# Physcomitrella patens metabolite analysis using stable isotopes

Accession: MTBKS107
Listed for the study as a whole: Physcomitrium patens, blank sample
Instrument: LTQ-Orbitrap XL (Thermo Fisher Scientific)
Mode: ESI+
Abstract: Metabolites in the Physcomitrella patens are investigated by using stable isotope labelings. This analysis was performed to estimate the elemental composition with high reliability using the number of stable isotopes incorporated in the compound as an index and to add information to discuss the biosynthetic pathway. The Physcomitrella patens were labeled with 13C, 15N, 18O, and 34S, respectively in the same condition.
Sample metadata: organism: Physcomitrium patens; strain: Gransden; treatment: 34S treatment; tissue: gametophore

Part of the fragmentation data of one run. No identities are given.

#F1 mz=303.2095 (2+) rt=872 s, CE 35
[163.3413,100]

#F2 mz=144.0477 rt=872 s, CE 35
[113.1008,14],
[114.0806,9],
[125.9953,100]

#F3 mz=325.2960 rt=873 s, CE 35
[210.1604,35],
[238.3014,10],
[266.2141,100],
[267.2919,16]

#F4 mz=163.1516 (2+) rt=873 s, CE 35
[58.0517,47],
[59.0274,66],
[60.1142,21],
[133.6679,7],
[182.2751,8],
[210.2095,4],
[211.2811,7],
[224.2298,75],
[225.3151,9],
[252.1832,100],
[253.3026,18],
[266.2463,36],
[267.1790,20],
[268.2910,7]

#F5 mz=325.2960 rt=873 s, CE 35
[210.2019,14],
[211.1682,24],
[266.2154,21],
[267.2404,100]

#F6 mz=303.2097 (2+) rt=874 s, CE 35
[163.2999,100]

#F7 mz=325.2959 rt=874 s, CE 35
[210.2155,36],
[238.2664,10],
[266.2063,100],
[267.2050,14]

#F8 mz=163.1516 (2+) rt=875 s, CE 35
[58.0153,38],
[59.0054,58],
[60.0231,19],
[133.6812,5],
[182.3055,9],
[210.1590,5],
[211.1166,6],
[224.1834,67],
[225.2944,9],
[252.2403,100],
[253.2800,14],
[266.1807,36],
[267.2276,18],
[268.2031,5]

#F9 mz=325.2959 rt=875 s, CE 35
[210.2690,15],
[211.1930,21],
[239.2950,8],
[266.2593,21],
[267.2123,100]

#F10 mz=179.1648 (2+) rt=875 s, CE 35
[149.6454,9],
[170.7348,100],
[269.2232,13],
[286.2558,11]

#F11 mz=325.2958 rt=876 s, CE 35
[210.1897,34],
[238.2713,9],
[266.1957,100],
[267.2093,14]

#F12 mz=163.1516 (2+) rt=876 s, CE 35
[58.0188,36],
[58.9916,56],
[60.0294,23],
[133.6157,7],
[182.1801,9],
[210.1790,4],
[211.2357,6],
[224.1986,77],
[225.2800,10],
[252.2489,100],
[253.3094,16],
[266.2203,36],
[267.2985,17],
[268.3501,7]

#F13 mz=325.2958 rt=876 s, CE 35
[210.1937,16],
[211.2119,27],
[239.2812,9],
[267.2675,100]

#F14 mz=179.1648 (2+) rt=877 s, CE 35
[149.7036,9],
[170.6972,100],
[269.2190,12],
[286.1989,12]

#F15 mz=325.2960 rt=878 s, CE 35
[210.2004,34],
[238.2759,9],
[266.1513,100],
[267.3142,18]

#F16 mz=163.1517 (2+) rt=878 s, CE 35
[58.0353,41],
[58.9966,60],
[60.0506,24],
[133.7207,6],
[182.2591,10],
[211.3129,5],
[224.2220,73],
[225.2097,10],
[252.2157,100],
[253.2366,16],
[266.2387,38],
[267.2715,20],
[268.3056,6]

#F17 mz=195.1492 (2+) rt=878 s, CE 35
[58.0300,15],
[59.0919,14],
[60.0153,12],
[107.0429,56],
[126.0946,21],
[224.2313,47],
[225.2926,7],
[232.1890,11],
[302.1741,100],
[303.3218,21],
[316.2766,7],
[330.2436,45],
[331.2097,15],
[332.3020,5]

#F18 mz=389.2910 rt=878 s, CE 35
[260.2181,60],
[302.3532,12],
[330.1885,100]

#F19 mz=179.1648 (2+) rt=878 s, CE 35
[149.7089,9],
[170.7083,100],
[269.1863,12],
[286.2329,15]

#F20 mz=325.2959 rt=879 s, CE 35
[210.2180,35],
[238.2792,10],
[266.2065,100],
[267.1989,16]

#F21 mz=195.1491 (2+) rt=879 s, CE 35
[58.0483,16],
[59.0421,16],
[60.0008,12],
[107.0827,67],
[126.0823,23],
[217.1542,6],
[224.3369,50],
[232.0916,14],
[302.2564,100],
[303.3032,23],
[316.2942,13],
[318.3660,7],
[330.3130,42],
[331.3026,17]

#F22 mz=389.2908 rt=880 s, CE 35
[260.1500,55],
[302.3603,12],
[330.2352,100]

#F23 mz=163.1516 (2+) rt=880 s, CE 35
[58.0490,38],
[58.9899,53],
[60.0103,23],
[133.7267,6],
[182.1821,8],
[211.2625,6],
[224.2097,70],
[225.2881,9],
[252.1998,100],
[253.2319,18],
[266.2305,32],
[267.2363,16],
[268.2918,4]

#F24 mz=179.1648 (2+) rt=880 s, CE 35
[149.6904,11],
[170.7132,100],
[269.1406,12],
[286.2623,16]

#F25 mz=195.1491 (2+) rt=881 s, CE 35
[58.0377,16],
[59.0220,18],
[60.0724,16],
[107.1098,61],
[126.2134,24],
[224.2056,47],
[225.1617,7],
[232.1619,8],
[302.2515,100],
[303.2877,14],
[316.3214,10],
[318.3777,7],
[330.3188,42],
[331.2813,14]

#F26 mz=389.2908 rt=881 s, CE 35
[260.1907,54],
[302.2719,12],
[330.2430,100]

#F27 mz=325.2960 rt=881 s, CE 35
[210.1899,31],
[238.2959,9],
[266.2122,100]

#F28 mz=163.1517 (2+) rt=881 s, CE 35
[58.0265,46],
[59.0083,62],
[60.1106,22],
[133.6860,8],
[182.2378,8],
[210.2442,6],
[224.1780,78],
[225.2305,8],
[252.2258,100],
[253.2167,16],
[266.2701,38],
[267.1900,18],
[268.2321,7]

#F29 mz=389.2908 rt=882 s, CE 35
[260.2211,58],
[261.2297,43],
[302.2441,8],
[303.2557,13],
[330.3062,66],
[331.2210,100]

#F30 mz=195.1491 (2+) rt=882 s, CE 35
[58.0635,21],
[59.0549,15],
[60.0963,14],
[107.1145,66],
[108.1086,7],
[126.1108,19],
[224.2012,42],
[225.1061,9],
[232.1101,11],
[302.1938,100],
[303.2927,17],
[316.2615,7],
[330.2844,48],
[331.3694,8]

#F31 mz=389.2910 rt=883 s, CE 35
[260.1723,61],
[302.2756,13],
[330.2394,100]

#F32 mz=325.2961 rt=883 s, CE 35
[210.2260,32],
[238.2771,9],
[266.1419,100]

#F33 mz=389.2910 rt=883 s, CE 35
[260.2388,69],
[261.2128,44],
[302.2522,14],
[303.2930,12],
[330.2505,94],
[331.2561,100]

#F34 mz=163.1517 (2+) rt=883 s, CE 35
[58.0600,36],
[58.9979,63],
[60.0093,21],
[133.6993,7],
[182.3149,8],
[210.2078,4],
[224.2157,72],
[225.2975,9],
[252.2025,100],
[253.2067,13],
[266.2993,37],
[267.2778,16],
[268.2372,6]

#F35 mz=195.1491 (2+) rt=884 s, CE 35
[58.0335,18],
[59.0256,16],
[60.0952,14],
[107.0341,61],
[126.1504,20],
[224.1995,47],
[225.2896,9],
[232.2500,16],
[302.1670,100],
[303.2844,27],
[316.3286,10],
[318.3278,6],
[330.1707,43],
[331.2303,16]

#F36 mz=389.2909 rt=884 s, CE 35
[260.1778,61],
[302.3373,11],
[330.2526,100]

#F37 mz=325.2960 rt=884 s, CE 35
[210.2101,31],
[238.2569,8],
[266.1954,100]

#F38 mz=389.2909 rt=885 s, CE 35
[260.2594,70],
[261.2212,20],
[302.2965,13],
[303.3196,6],
[330.2158,100],
[331.2333,50]

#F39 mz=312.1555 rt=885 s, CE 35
[148.1078,17],
[160.0807,17],
[178.1358,100],
[282.1950,60],
[294.1414,68],
[295.2287,4]

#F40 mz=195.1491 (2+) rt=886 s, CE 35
[58.0020,14],
[59.1086,14],
[60.1410,14],
[107.0524,58],
[126.0698,22],
[217.2843,5],
[224.3014,45],
[232.1649,11],
[302.2642,100],
[303.2105,23],
[316.2832,6],
[330.2526,43],
[331.2748,13],
[332.3871,7]

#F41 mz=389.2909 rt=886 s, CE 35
[260.2308,60],
[302.2545,13],
[330.1804,100]

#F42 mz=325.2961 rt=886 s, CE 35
[210.1678,31],
[238.2511,10],
[266.2111,100]

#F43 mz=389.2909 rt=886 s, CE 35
[260.2334,50],
[261.1829,50],
[302.3191,9],
[303.2810,12],
[330.2937,66],
[331.2263,100]

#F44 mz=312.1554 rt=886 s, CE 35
[148.1257,17],
[160.1793,18],
[178.1380,100],
[282.1551,57],
[283.1628,4],
[294.2072,75],
[295.2159,6]

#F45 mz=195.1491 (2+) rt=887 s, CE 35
[58.1015,13],
[59.0417,13],
[60.0379,14],
[107.0361,59],
[126.1269,20],
[217.2492,6],
[224.1984,46],
[225.1652,7],
[232.2045,12],
[302.2202,100],
[303.2916,22],
[330.2508,35],
[331.2560,16],
[332.2566,6]

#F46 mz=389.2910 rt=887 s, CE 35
[260.1527,59],
[302.2603,12],
[330.2299,100]

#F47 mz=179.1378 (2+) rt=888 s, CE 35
[59.0073,5],
[72.0440,37],
[155.2287,39],
[170.7470,12],
[270.2526,9],
[286.2692,100],
[287.2464,10],
[298.2473,5]

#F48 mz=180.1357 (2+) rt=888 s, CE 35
[59.0482,5],
[60.0143,4],
[72.0322,44],
[155.3103,53],
[171.2186,7],
[222.2677,4],
[272.2222,10],
[286.2010,9],
[287.3867,31],
[288.2931,100],
[289.3102,13],
[300.1680,6]

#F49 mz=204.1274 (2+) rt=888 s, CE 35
[172.2723,100],
[174.6385,14],
[348.3198,5]

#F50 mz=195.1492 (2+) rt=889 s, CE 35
[58.0547,15],
[59.0333,15],
[60.1091,12],
[107.0734,64],
[126.0738,21],
[224.2492,45],
[225.2905,7],
[232.1380,12],
[302.2376,100],
[303.2650,17],
[316.2228,9],
[318.4045,6],
[330.1971,39],
[331.1992,15]

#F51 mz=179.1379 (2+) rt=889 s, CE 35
[59.0113,4],
[72.0582,39],
[155.1260,40],
[155.7425,6],
[170.6706,11],
[270.2711,12],
[286.1953,100],
[287.2272,13],
[298.2919,5]

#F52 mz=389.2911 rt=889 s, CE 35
[260.2079,60],
[302.3675,12],
[330.2356,100]

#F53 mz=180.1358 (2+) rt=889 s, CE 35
[58.0963,4],
[59.0446,6],
[72.0362,47],
[73.1258,5],
[155.3163,52],
[222.2177,4],
[272.2971,11],
[286.4420,10],
[287.3098,27],
[288.2512,100],
[289.3422,11],
[300.2076,4]

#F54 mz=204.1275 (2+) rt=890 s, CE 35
[172.1111,100],
[174.5803,14],
[348.2118,5]

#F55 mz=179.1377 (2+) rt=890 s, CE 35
[59.0856,8],
[60.0275,7],
[72.0536,69],
[155.2121,75],
[170.7761,17],
[222.3193,6],
[238.3378,6],
[270.3140,10],
[272.3122,9],
[286.2097,100],
[287.4366,22],
[288.2741,59],
[289.2679,6],
[298.2924,7]

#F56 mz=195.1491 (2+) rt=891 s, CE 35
[58.0176,16],
[59.1095,13],
[60.0609,7],
[107.0911,63],
[126.0982,18],
[224.2861,41],
[225.3187,6],
[232.1125,15],
[260.2637,6],
[302.2488,100],
[303.3209,28],
[316.2513,9],
[330.3224,44],
[331.3091,15]

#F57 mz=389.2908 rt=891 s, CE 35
[260.2074,63],
[302.2451,12],
[330.2434,100]

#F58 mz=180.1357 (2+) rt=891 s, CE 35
[59.0897,5],
[72.0315,44],
[73.0352,4],
[150.4185,5],
[155.2973,53],
[171.1395,5],
[222.2514,5],
[272.2064,12],
[286.1665,6],
[287.2104,26],
[288.2346,100],
[289.2442,12],
[300.2365,6]

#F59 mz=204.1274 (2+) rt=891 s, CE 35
[172.1330,100],
[174.5893,13],
[348.2029,5]

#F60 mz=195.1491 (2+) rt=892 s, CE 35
[58.0686,16],
[59.0214,15],
[60.0343,14],
[107.0183,73],
[126.1529,22],
[224.2241,58],
[225.2649,7],
[232.1209,14],
[302.1881,100],
[303.2408,27],
[316.1852,11],
[330.3204,43],
[331.3065,16],
[332.3706,6]

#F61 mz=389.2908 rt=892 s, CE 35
[260.1714,58],
[302.2611,12],
[330.2683,100]

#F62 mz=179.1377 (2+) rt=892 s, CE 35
[72.0574,33],
[149.5895,11],
[155.1636,32],
[155.7760,4],
[170.7407,23],
[270.2904,9],
[286.2007,100],
[287.2674,11],
[298.2274,5]

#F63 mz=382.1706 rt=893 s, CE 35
[220.2601,100]

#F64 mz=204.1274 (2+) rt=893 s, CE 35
[172.1596,100],
[174.6162,17],
[348.1714,5]

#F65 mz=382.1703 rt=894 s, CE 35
[220.1129,100]

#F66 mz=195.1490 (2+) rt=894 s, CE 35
[58.0260,17],
[59.0438,14],
[59.9936,12],
[107.0215,59],
[126.1623,21],
[224.2394,49],
[225.3242,7],
[232.1553,10],
[302.1984,100],
[303.2812,21],
[316.2341,8],
[318.3107,8],
[330.2864,43],
[331.2397,15]

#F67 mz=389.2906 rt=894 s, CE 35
[260.2188,56],
[302.2075,12],
[330.2471,100]

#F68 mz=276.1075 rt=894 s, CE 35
[126.0513,4],
[138.0418,24],
[167.9777,38],
[186.0691,100]

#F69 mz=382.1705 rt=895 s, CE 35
[220.1416,100]

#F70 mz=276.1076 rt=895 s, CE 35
[126.1598,5],
[138.1413,23],
[168.0241,37],
[186.0543,100]

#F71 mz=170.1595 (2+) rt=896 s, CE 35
[58.0085,20],
[59.0193,31],
[60.0329,15],
[140.6052,11],
[210.1723,5],
[238.2225,12],
[252.2248,100],
[253.2086,13],
[266.2246,8],
[280.2682,32],
[281.2679,9]

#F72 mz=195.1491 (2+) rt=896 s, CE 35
[58.0459,15],
[59.0441,15],
[60.0549,13],
[107.0591,58],
[126.0759,17],
[138.2098,6],
[224.1962,47],
[225.1942,8],
[232.1976,9],
[302.2296,100],
[303.3160,22],
[316.2970,10],
[330.2508,40],
[331.2716,17]

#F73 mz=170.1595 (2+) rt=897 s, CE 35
[58.0469,23],
[58.9969,31],
[60.0108,20],
[140.7110,10],
[210.2601,4],
[238.2007,11],
[252.2419,100],
[253.3198,11],
[266.2521,8],
[280.3135,34],
[281.2126,9]

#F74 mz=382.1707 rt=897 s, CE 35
[220.0728,100]

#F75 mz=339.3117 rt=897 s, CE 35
[210.1741,49],
[252.2951,7],
[280.1858,100]

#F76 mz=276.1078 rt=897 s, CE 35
[126.0884,5],
[138.1175,23],
[167.9725,38],
[186.0594,100]

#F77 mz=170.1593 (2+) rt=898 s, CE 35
[58.0334,23],
[59.0332,28],
[60.0561,20],
[140.5814,7],
[238.3763,12],
[252.2805,100],
[253.3235,15],
[266.2677,8],
[280.2630,26],
[281.3227,7]

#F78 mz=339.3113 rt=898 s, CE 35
[210.2210,48],
[252.2489,8],
[280.2217,100]

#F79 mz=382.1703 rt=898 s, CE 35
[220.1409,100]

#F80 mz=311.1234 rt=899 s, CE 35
[136.1015,8],
[165.0128,19],
[182.0592,100],
[294.1371,8]

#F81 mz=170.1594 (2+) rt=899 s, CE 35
[57.9993,22],
[59.0364,36],
[60.0753,17],
[140.5898,11],
[210.2251,6],
[238.3061,10],
[252.2590,100],
[253.2557,13],
[266.3405,7],
[280.2762,31],
[281.2533,8]

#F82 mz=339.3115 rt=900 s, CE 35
[210.1680,48],
[252.3141,8],
[280.2808,100]

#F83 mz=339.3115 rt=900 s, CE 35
[210.2354,25],
[211.1933,35],
[253.2692,7],
[281.2845,100]

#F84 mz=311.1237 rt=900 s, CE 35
[136.0496,6],
[165.0139,19],
[182.0575,100],
[294.0978,7]

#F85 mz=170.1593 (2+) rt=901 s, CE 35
[58.0160,23],
[59.0525,36],
[60.0132,18],
[140.7444,13],
[210.1649,5],
[238.2389,10],
[252.2308,100],
[253.1840,18],
[266.2463,7],
[280.2649,36],
[281.2315,8]

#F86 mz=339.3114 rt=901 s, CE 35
[210.1736,49],
[252.2852,8],
[280.2139,100]

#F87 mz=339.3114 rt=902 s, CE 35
[210.1851,24],
[211.2183,34],
[253.2531,7],
[280.2562,20],
[281.2611,100]

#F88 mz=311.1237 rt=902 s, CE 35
[136.1482,7],
[165.0413,20],
[182.0720,100],
[294.1377,7]

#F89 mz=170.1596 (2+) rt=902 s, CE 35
[58.0624,25],
[59.0560,34],
[60.0167,20],
[140.6750,13],
[210.1986,4],
[238.2343,11],
[252.1989,100],
[253.2145,20],
[266.2523,8],
[280.2948,34],
[281.2352,8],
[282.3436,5]

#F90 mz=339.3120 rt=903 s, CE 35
[210.1786,46],
[252.2799,8],
[280.2233,100]

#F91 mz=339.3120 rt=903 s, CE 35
[210.1756,27],
[211.2136,39],
[253.3166,9],
[281.2610,100]
